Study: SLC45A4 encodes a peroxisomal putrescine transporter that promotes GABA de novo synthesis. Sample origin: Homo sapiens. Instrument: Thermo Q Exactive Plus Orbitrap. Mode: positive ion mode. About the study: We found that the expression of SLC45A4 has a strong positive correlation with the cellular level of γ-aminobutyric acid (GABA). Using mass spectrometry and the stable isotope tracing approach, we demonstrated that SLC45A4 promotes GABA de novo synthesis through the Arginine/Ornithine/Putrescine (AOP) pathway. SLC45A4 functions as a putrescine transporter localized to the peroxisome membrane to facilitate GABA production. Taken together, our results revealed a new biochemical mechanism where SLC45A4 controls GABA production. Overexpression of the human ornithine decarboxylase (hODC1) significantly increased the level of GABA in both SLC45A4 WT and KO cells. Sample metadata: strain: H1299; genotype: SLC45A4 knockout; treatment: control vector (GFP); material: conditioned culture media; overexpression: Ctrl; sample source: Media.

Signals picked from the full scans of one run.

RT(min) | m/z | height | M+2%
14.64 | 157.050 | 4.3e4 | -
14.64 | 338.108 | 4.3e4 | -
14.66 | 399.178 | 5.5e4 | -
14.67 | 233.005 | 4.2e4 | -
14.69 | 153.103 | 4.7e4 | -
14.70 | 98.061 | 4.6e4 | -
14.70 | 309.218 | 4.3e4 | -
14.71 | 178.134 | 5.0e4 | -
14.71 | 392.265 | 4.4e4 | -
14.73 | 178.881 | 4.4e4 | -
14.77 | 415.780 | 4.5e4 | -
14.78 | 296.101 | 4.3e4 | -
14.80 | 244.227 | 4.4e4 | -
14.82 | 256.264 | 4.4e4 | -
14.83 | 178.881 | 4.7e4 | -
14.85 | 143.082 | 4.2e4 | -
14.85 | 371.252 | 4.8e4 | -
14.88 | 451.289 | 5.1e4 | -
14.88 | 433.284 | 4.3e4 | -
14.89 | 115.123 | 4.3e4 | -
15.04 | 197.968 | 5.7e4 | -
15.04 | 414.270 | 4.4e4 | -
15.04 | 401.208 | 1.1e5 | -
15.05 | 200.201 | 4.3e4 | -
15.10 | 215.125 | 5.1e4 | -
15.10 | 191.092 | 4.2e4 | -
15.14 | 371.252 | 4.5e4 | -
15.16 | 163.907 | 4.5e4 | -
15.21 | 169.002 | 4.6e4 | -
15.21 | 262.982 | 4.3e4 | -
15.23 | 182.139 | 4.2e4 | -
15.23 | 222.149 | 4.3e4 | -
15.25 | 167.107 | 4.4e4 | -
15.31 | 112.076 | 4.3e4 | -
15.35 | 112.113 | 4.2e4 | -
15.37 | 606.370 | 6.8e4 | -
15.37 | 230.917 | 5.2e4 | -
15.38 | 253.045 | 5.5e4 | -
15.41 | 197.090 | 7.5e4 | -
15.42 | 415.780 | 4.8e4 | -
15.42 | 584.357 | 4.7e4 | -
15.44 | 168.946 | 4.9e4 | -
15.44 | 650.396 | 4.7e4 | -
15.44 | 540.331 | 4.8e4 | -
15.46 | 429.275 | 5.9e4 | -
15.46 | 309.218 | 4.5e4 | -
15.47 | 104.993 | 1.6e5 | -
15.47 | 213.160 | 4.8e4 | -
15.49 | 395.240 | 4.9e4 | -
15.50 | 368.255 | 4.5e4 | -
15.54 | 407.263 | 6.1e4 | -
15.54 | 150.113 | 4.8e4 | -
15.54 | 302.244 | 4.4e4 | -
15.54 | 258.103 | 4.3e4 | -
15.55 | 280.955 | 8.8e4 | -
15.55 | 473.302 | 6.2e4 | -
15.55 | 239.978 | 5.8e4 | -
15.55 | 261.131 | 5.6e4 | -
15.55 | 222.055 | 5.2e4 | -
15.55 | 187.144 | 4.8e4 | -
15.58 | 153.077 | 4.5e4 | -
15.58 | 178.073 | 4.5e4 | -
15.58 | 222.005 | 1.1e5 | -
15.58 | 191.103 | 4.4e4 | -
15.59 | 157.975 | 4.9e4 | -
15.59 | 182.032 | 4.4e4 | -
15.60 | 144.928 | 9.7e4 | -
15.60 | 111.017 | 5.3e4 | -
15.61 | 247.004 | 1.4e5 | -
15.61 | 402.234 | 1.1e5 | -
15.61 | 262.982 | 7.3e4 | -
15.61 | 222.113 | 6.7e4 | -
15.62 | 328.197 | 2.2e5 | -
15.62 | 206.078 | 8.0e4 | -
15.62 | 202.994 | 6.8e4 | -
15.62 | 76.076 | 5.0e4 | -
15.62 | 112.113 | 4.6e4 | -
15.62 | 407.262 | 4.2e4 | -
15.62 | 224.128 | 2.1e5 | -
15.62 | 372.223 | 1.9e5 | -
15.62 | 253.128 | 1.7e5 | -
15.62 | 140.002 | 1.1e5 | -
15.62 | 460.276 | 8.8e4 | -
15.62 | 183.062 | 8.1e4 | -
15.62 | 244.166 | 7.9e4 | -
15.62 | 213.153 | 6.6e4 | -
15.62 | 267.144 | 6.5e4 | -
15.62 | 257.933 | 5.6e4 | -
15.62 | 302.244 | 4.5e4 | -
15.62 | 271.159 | 4.4e4 | -
15.63 | 113.108 | 2.0e5 | -
15.63 | 175.001 | 1.9e5 | -
15.63 | 200.023 | 1.5e5 | -
15.63 | 104.108 | 1.4e5 | -
15.63 | 176.997 | 7.0e4 | -
15.63 | 139.087 | 4.3e4 | -
15.64 | 115.123 | 4.4e4 | -
15.64 | 139.012 | 7.7e4 | -
15.64 | 177.039 | 6.3e4 | -
15.64 | 124.024 | 5.0e4 | -
15.64 | 495.315 | 4.5e4 | -
15.64 | 205.033 | 4.4e4 | -
15.64 | 117.030 | 4.3e4 | -
15.65 | 358.208 | 1.8e5 | -
15.65 | 225.072 | 1.6e5 | -
15.65 | 206.028 | 1.1e5 | -
15.65 | 186.996 | 8.1e4 | -
15.65 | 205.107 | 5.3e4 | -
15.65 | 129.139 | 4.4e4 | -
15.65 | 180.979 | 4.2e4 | -
15.65 | 184.046 | 1.5e5 | -
15.65 | 167.049 | 1.3e5 | -
15.65 | 241.050 | 1.1e5 | -
15.65 | 345.232 | 1.1e5 | -
15.65 | 166.052 | 9.5e4 | -
15.65 | 150.179 | 5.6e4 | -
15.65 | 284.134 | 5.2e4 | -
15.65 | 329.007 | 5.1e4 | -
15.65 | 437.793 | 4.3e4 | -
15.65 | 266.173 | 4.2e4 | -
15.66 | 90.092 | 1.5e5 | -
15.66 | 451.289 | 6.3e4 | -
15.66 | 240.108 | 6.1e4 | -
15.66 | 75.101 | 5.9e4 | -
15.66 | 151.197 | 5.2e4 | -
15.66 | 113.071 | 7.4e4 | -
15.66 | 103.040 | 6.2e4 | -
15.66 | 203.223 | 4.3e4 | -
15.66 | 144.066 | 4.2e4 | -
15.67 | 119.082 | 6.6e4 | -
15.67 | 147.169 | 5.5e4 | -
15.68 | 152.203 | 2.0e5 | -
15.68 | 219.110 | 1.4e5 | -
15.68 | 127.087 | 1.3e5 | -
15.68 | 157.170 | 6.0e4 | -
15.68 | 134.118 | 5.8e4 | -
15.68 | 147.065 | 6.3e4 | -
15.68 | 241.148 | 5.3e4 | -
15.68 | 140.057 | 5.2e4 | -
15.68 | 296.171 | 5.1e4 | -
15.69 | 430.265 | 9.3e4 | -
15.69 | 386.239 | 8.3e4 | -
15.69 | 474.291 | 7.8e4 | -
15.69 | 145.097 | 7.3e4 | -
15.69 | 156.949 | 7.1e4 | -
15.69 | 200.989 | 6.3e4 | -
15.69 | 407.263 | 6.0e4 | -
15.69 | 393.767 | 4.9e4 | -
15.69 | 114.055 | 4.4e4 | -
15.69 | 103.051 | 4.2e4 | -
15.69 | 252.171 | 1.0e5 | -
15.69 | 298.150 | 7.1e4 | -
15.69 | 241.105 | 6.1e4 | -
15.69 | 433.284 | 5.3e4 | -
15.69 | 157.084 | 5.1e4 | -
15.69 | 224.018 | 4.5e4 | -
15.70 | 165.076 | 1.5e5 | -
15.70 | 298.186 | 1.3e5 | -
15.70 | 128.071 | 9.2e4 | -
15.70 | 121.040 | 8.8e4 | -
15.70 | 87.067 | 6.8e4 | -
15.70 | 120.102 | 5.8e4 | -
15.70 | 134.056 | 5.3e4 | -
15.70 | 386.203 | 5.2e4 | -
15.70 | 191.103 | 4.5e4 | -
15.71 | 175.119 | 7.5e4 | -
15.71 | 211.095 | 6.7e4 | -
15.71 | 504.302 | 5.0e4 | -
15.71 | 315.185 | 4.2e4 | -
15.72 | 235.118 | 1.9e5 | -
15.72 | 234.170 | 1.5e5 | -
15.72 | 416.250 | 1.3e5 | -
15.72 | 152.071 | 1.2e5 | -
15.72 | 342.213 | 9.6e4 | -
15.72 | 134.967 | 9.6e4 | -
15.72 | 343.647 | 8.5e4 | -
15.72 | 114.067 | 6.9e4 | -
15.72 | 446.260 | 6.3e4 | -
15.72 | 162.113 | 6.3e4 | -
15.72 | 126.067 | 6.2e4 | -
15.72 | 173.129 | 5.7e4 | -
15.72 | 342.177 | 5.6e4 | -
15.72 | 259.115 | 5.6e4 | -
15.72 | 325.186 | 4.8e4 | -
15.72 | 213.160 | 4.6e4 | -
15.72 | 245.100 | 4.4e4 | -
15.72 | 212.129 | 5.8e4 | -
15.72 | 182.082 | 5.4e4 | -
15.72 | 168.066 | 5.0e4 | -
15.72 | 89.116 | 4.7e4 | -
15.72 | 448.277 | 4.4e4 | -
15.73 | 138.055 | 8.8e4 | -
15.73 | 116.046 | 2.0e5 | -
15.73 | 236.150 | 4.7e4 | -
15.74 | 254.160 | 1.8e5 | -
15.74 | 164.930 | 1.5e5 | -
15.74 | 160.097 | 7.5e4 | -
15.74 | 255.120 | 5.8e4 | -
15.74 | 281.159 | 5.6e4 | -
15.74 | 164.079 | 4.5e4 | -
15.75 | 117.066 | 6.6e4 | -
15.75 | 206.103 | 5.0e4 | -
15.75 | 254.124 | 1.0e5 | -
15.75 | 205.143 | 5.8e4 | -
15.75 | 280.175 | 5.6e4 | -
15.75 | 158.922 | 5.1e4 | -
15.75 | 197.128 | 4.6e4 | -
15.76 | 162.076 | 2.1e5 | -
15.76 | 161.081 | 7.8e4 | -
15.76 | 203.053 | 6.8e4 | -
15.76 | 503.331 | 5.6e4 | -
15.76 | 139.135 | 5.5e4 | -
15.76 | 211.096 | 5.0e4 | -
15.76 | 147.113 | 6.3e4 | -
15.77 | 113.046 | 1.4e5 | -
15.77 | 266.124 | 4.5e4 | -
15.77 | 259.129 | 4.3e4 | -
15.78 | 164.092 | 8.9e4 | -
15.78 | 183.113 | 4.8e4 | -
15.78 | 198.063 | 4.2e4 | -
15.78 | 113.035 | 9.4e4 | -
15.78 | 99.045 | 8.3e4 | -
15.78 | 178.073 | 4.5e4 | -
15.78 | 222.149 | 4.4e4 | -
15.79 | 208.118 | 6.2e4 | -
15.79 | 189.124 | 5.7e4 | -
15.79 | 201.124 | 5.3e4 | -
15.79 | 209.139 | 5.1e4 | -
15.79 | 473.302 | 5.0e4 | -
15.79 | 327.201 | 4.7e4 | -
15.79 | 252.189 | 4.2e4 | -
15.79 | 141.041 | 1.5e5 | -
15.79 | 210.098 | 8.8e4 | -
15.79 | 211.096 | 6.7e4 | -
15.79 | 414.270 | 5.4e4 | -
15.79 | 173.081 | 5.2e4 | -
15.79 | 266.160 | 4.7e4 | -
15.80 | 90.056 | 2.0e5 | -
15.80 | 161.092 | 4.8e4 | -
15.80 | 187.108 | 4.6e4 | -
15.80 | 146.081 | 1.2e5 | -
15.81 | 132.066 | 6.2e4 | -
15.81 | 400.254 | 5.2e4 | -
15.81 | 187.144 | 5.2e4 | -
15.82 | 86.061 | 1.6e5 | -
15.82 | 211.096 | 6.8e4 | -
15.82 | 131.082 | 5.6e4 | -
15.82 | 191.092 | 4.5e4 | -
15.82 | 158.081 | 5.8e4 | -
15.82 | 96.056 | 5.7e4 | -
15.83 | 132.077 | 9.4e4 | -
15.83 | 110.072 | 6.2e4 | -
15.83 | 199.046 | 6.0e4 | -
15.83 | 114.055 | 4.6e4 | -
15.83 | 190.108 | 4.3e4 | -
15.83 | 201.037 | 4.2e4 | -
15.83 | 143.057 | 1.0e5 | -
15.83 | 148.061 | 5.2e4 | -
15.83 | 184.889 | 4.9e4 | -
15.83 | 171.113 | 4.6e4 | -
15.83 | 296.171 | 4.2e4 | -
15.84 | 146.093 | 5.8e4 | -
15.84 | 158.056 | 5.1e4 | -
15.85 | 130.050 | 9.5e4 | -
15.85 | 155.076 | 5.3e4 | -
15.85 | 173.092 | 4.5e4 | -
15.86 | 221.140 | 1.1e5 | -
15.86 | 176.103 | 8.9e4 | -
15.86 | 365.106 | 5.2e4 | -
15.86 | 144.066 | 4.7e4 | -
15.86 | 206.078 | 4.3e4 | -
15.87 | 322.186 | 1.7e5 | -
15.87 | 227.089 | 7.1e4 | -
15.87 | 180.087 | 6.9e4 | -
15.87 | 176.092 | 5.5e4 | -
15.87 | 120.066 | 1.1e5 | -
15.87 | 145.061 | 7.5e4 | -
15.87 | 262.165 | 6.8e4 | -
15.87 | 202.108 | 4.7e4 | -
15.87 | 181.134 | 4.3e4 | -
15.87 | 180.160 | 4.3e4 | -
15.87 | 222.170 | 4.2e4 | -
15.88 | 305.159 | 1.5e5 | -
15.88 | 415.780 | 5.4e4 | -
15.89 | 147.077 | 1.2e5 | -
15.89 | 158.067 | 7.2e4 | -
15.89 | 237.134 | 7.1e4 | -
15.89 | 230.917 | 4.6e4 | -
15.89 | 407.263 | 4.6e4 | -
15.89 | 278.212 | 4.4e4 | -
15.89 | 170.137 | 4.4e4 | -
15.89 | 174.113 | 1.3e5 | -
15.89 | 192.123 | 1.0e5 | -
15.89 | 159.077 | 6.6e4 | -
15.89 | 216.160 | 5.2e4 | -
15.89 | 95.086 | 4.9e4 | -
15.89 | 473.302 | 4.6e4 | -
15.90 | 262.907 | 8.1e4 | -
15.90 | 169.086 | 7.6e4 | -
15.90 | 89.055 | 6.1e4 | -
15.90 | 117.030 | 5.3e4 | -
15.90 | 392.265 | 4.9e4 | -
15.90 | 437.793 | 4.7e4 | -
15.90 | 134.056 | 4.5e4 | -
15.91 | 220.118 | 6.9e4 | -
15.91 | 255.207 | 4.7e4 | -
15.91 | 139.135 | 4.6e4 | -
15.91 | 114.055 | 4.5e4 | -
15.93 | 240.925 | 4.4e4 | -
15.93 | 141.091 | 4.2e4 | -
15.94 | 211.097 | 8.0e4 | -
15.94 | 181.134 | 4.6e4 | -
15.94 | 238.092 | 4.4e4 | -
15.94 | 98.061 | 6.8e4 | -
15.94 | 395.239 | 5.3e4 | -
15.94 | 414.270 | 5.1e4 | -
15.94 | 407.262 | 4.4e4 | -
15.94 | 180.982 | 4.3e4 | -
15.96 | 183.113 | 4.6e4 | -
15.96 | 222.149 | 4.9e4 | -
15.97 | 106.050 | 6.3e4 | -
15.97 | 120.102 | 4.3e4 | -
15.99 | 175.108 | 8.1e4 | -
15.99 | 211.096 | 7.5e4 | -
15.99 | 246.170 | 4.9e4 | -
15.99 | 190.108 | 4.8e4 | -
15.99 | 173.081 | 4.6e4 | -
15.99 | 228.160 | 4.4e4 | -
15.99 | 724.470 | 5.0e4 | -
15.99 | 143.118 | 4.7e4 | -
16.00 | 220.926 | 1.5e5 | -
16.00 | 437.793 | 5.3e4 | -
16.00 | 327.201 | 5.0e4 | -
16.00 | 155.076 | 4.4e4 | -
16.01 | 222.062 | 9.8e4 | -
16.01 | 216.160 | 4.8e4 | -
16.01 | 123.085 | 9.2e4 | -
16.02 | 146.981 | 2.3e5 | -
16.03 | 160.062 | 5.6e4 | -
16.03 | 84.045 | 4.9e4 | -
16.04 | 252.189 | 4.3e4 | -
16.04 | 144.066 | 4.6e4 | -
16.07 | 211.097 | 8.2e4 | -
16.07 | 429.275 | 7.5e4 | -
16.07 | 344.207 | 6.6e4 | -
16.07 | 328.212 | 6.6e4 | -
16.07 | 300.892 | 6.3e4 | -
16.07 | 150.092 | 4.6e4 | -
16.07 | 255.207 | 4.2e4 | -
16.08 | 503.330 | 5.0e4 | -
16.08 | 173.081 | 5.0e4 | -
16.08 | 250.058 | 4.8e4 | -
16.08 | 187.144 | 4.6e4 | -
16.08 | 415.780 | 4.5e4 | -
16.08 | 98.072 | 4.4e4 | -
16.08 | 143.118 | 4.2e4 | -
16.12 | 230.175 | 8.0e4 | -
16.12 | 153.091 | 6.8e4 | -
16.12 | 407.262 | 4.5e4 | -
16.12 | 139.087 | 4.4e4 | -
16.12 | 226.165 | 4.3e4 | -
16.13 | 96.045 | 1.2e5 | -
16.13 | 216.980 | 4.9e4 | -
16.13 | 115.062 | 4.5e4 | -
16.13 | 247.034 | 4.4e4 | -
16.13 | 261.131 | 4.7e4 | -
16.14 | 186.113 | 1.0e5 | -
16.14 | 126.067 | 4.6e4 | -
16.15 | 131.086 | 1.1e5 | -
16.15 | 241.148 | 4.4e4 | -
16.16 | 259.154 | 6.3e4 | -
16.16 | 180.160 | 4.8e4 | -
16.16 | 278.212 | 4.5e4 | -
16.16 | 173.067 | 4.4e4 | -
16.16 | 252.189 | 4.3e4 | -
16.16 | 636.417 | 9.9e4 | -
16.16 | 156.102 | 8.8e4 | -
16.16 | 371.252 | 7.7e4 | -
16.16 | 150.076 | 6.8e4 | -
16.16 | 429.275 | 6.1e4 | -
16.16 | 395.239 | 4.7e4 | -
16.16 | 98.072 | 4.4e4 | -
16.17 | 184.118 | 1.0e5 | -
16.17 | 230.917 | 5.1e4 | -
16.17 | 120.102 | 4.2e4 | -
16.18 | 446.260 | 4.4e4 | -
16.19 | 193.119 | 6.5e4 | -
16.19 | 188.092 | 6.4e4 | -
16.19 | 218.139 | 5.5e4 | -
16.19 | 239.164 | 4.9e4 | -
16.19 | 134.056 | 4.5e4 | -
16.20 | 228.123 | 8.8e4 | -
16.20 | 211.097 | 8.6e4 | -
16.20 | 210.113 | 7.5e4 | -
16.20 | 183.113 | 5.2e4 | -
16.20 | 327.201 | 4.8e4 | -
16.20 | 437.793 | 4.5e4 | -
16.21 | 114.055 | 4.5e4 | -
16.22 | 207.159 | 4.7e4 | -
16.23 | 210.930 | 5.1e4 | -
